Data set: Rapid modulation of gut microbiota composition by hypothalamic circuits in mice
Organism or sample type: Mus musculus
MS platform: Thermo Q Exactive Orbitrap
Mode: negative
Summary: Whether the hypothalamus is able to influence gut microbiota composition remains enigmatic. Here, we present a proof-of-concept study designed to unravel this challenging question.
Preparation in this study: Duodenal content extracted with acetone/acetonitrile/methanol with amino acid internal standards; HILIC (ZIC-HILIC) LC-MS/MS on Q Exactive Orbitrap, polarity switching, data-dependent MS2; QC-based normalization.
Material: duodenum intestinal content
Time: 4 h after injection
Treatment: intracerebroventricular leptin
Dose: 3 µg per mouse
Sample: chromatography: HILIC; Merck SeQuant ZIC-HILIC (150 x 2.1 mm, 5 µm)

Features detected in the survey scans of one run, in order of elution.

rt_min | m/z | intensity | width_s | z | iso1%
8.85 | 469.1893 | 1.5e5 | 13 | - | -
8.85 | 244.1192 | 1.4e5 | 19 | - | -
8.85 | 516.3032 | 7.9e4 | 20 | - | -
8.85 | 433.2126 | 7.8e4 | 23 | - | -
8.85 | 92.0106 | 6.6e4 | 45 | - | -
8.85 | 445.2115 | 5.6e4 | 16 | - | -
8.85 | 156.0676 | 5.3e4 | 32 | - | -
8.91 | 451.2158 | 6.8e5 | 13 | - | -
8.91 | 423.2017 | 5.0e5 | 20 | 1 | 21
8.91 | 445.2302 | 4.5e5 | 10 | - | -
8.91 | 425.1632 | 4.4e5 | 13 | - | -
8.91 | 389.1868 | 4.1e5 | 13 | - | -
8.91 | 319.0647 | 3.3e5 | 10 | - | -
8.91 | 174.0466 | 2.4e5 | 20 | - | -
8.91 | 453.2120 | 2.0e5 | 13 | - | -
8.91 | 472.2777 | 1.9e5 | 13 | - | -
8.91 | 304.1337 | 1.8e5 | 16 | - | -
8.91 | 508.2536 | 1.8e5 | 16 | - | -
8.91 | 211.0021 | 1.8e5 | 55 | - | -
8.91 | 340.1102 | 1.7e5 | 16 | - | -
8.91 | 182.9975 | 1.6e5 | 90 | - | -
8.91 | 176.0437 | 1.4e5 | 20 | - | -
8.91 | 552.2810 | 8.7e4 | 20 | - | -
8.91 | 528.3042 | 7.2e4 | 26 | - | -
8.91 | 84.0096 | 5.9e4 | 38 | - | -
8.91 | 629.3524 | 5.6e4 | 20 | - | -
8.96 | 344.1830 | 7.6e5 | 16 | 1 | 20
8.96 | 415.2202 | 6.4e5 | 13 | - | -
8.96 | 387.2251 | 4.2e5 | 29 | 1 | 18
8.96 | 295.6093 | 2.2e5 | 16 | - | -
8.96 | 386.1491 | 1.9e5 | 16 | - | -
8.96 | 473.2612 | 1.9e5 | 20 | - | -
8.96 | 350.1723 | 1.7e5 | 16 | - | -
8.96 | 245.0069 | 1.5e5 | 32 | - | -
8.96 | 514.3060 | 7.7e4 | 20 | - | -
8.96 | 112.9888 | 6.9e4 | 20 | - | -
8.96 | 134.0009 | 6.4e4 | 38 | - | -
8.96 | 125.9301 | 4.8e4 | 16 | - | -
9.02 | 566.3475 | 6.5e5 | 16 | - | -
9.02 | 461.2073 | 3.8e5 | 16 | - | -
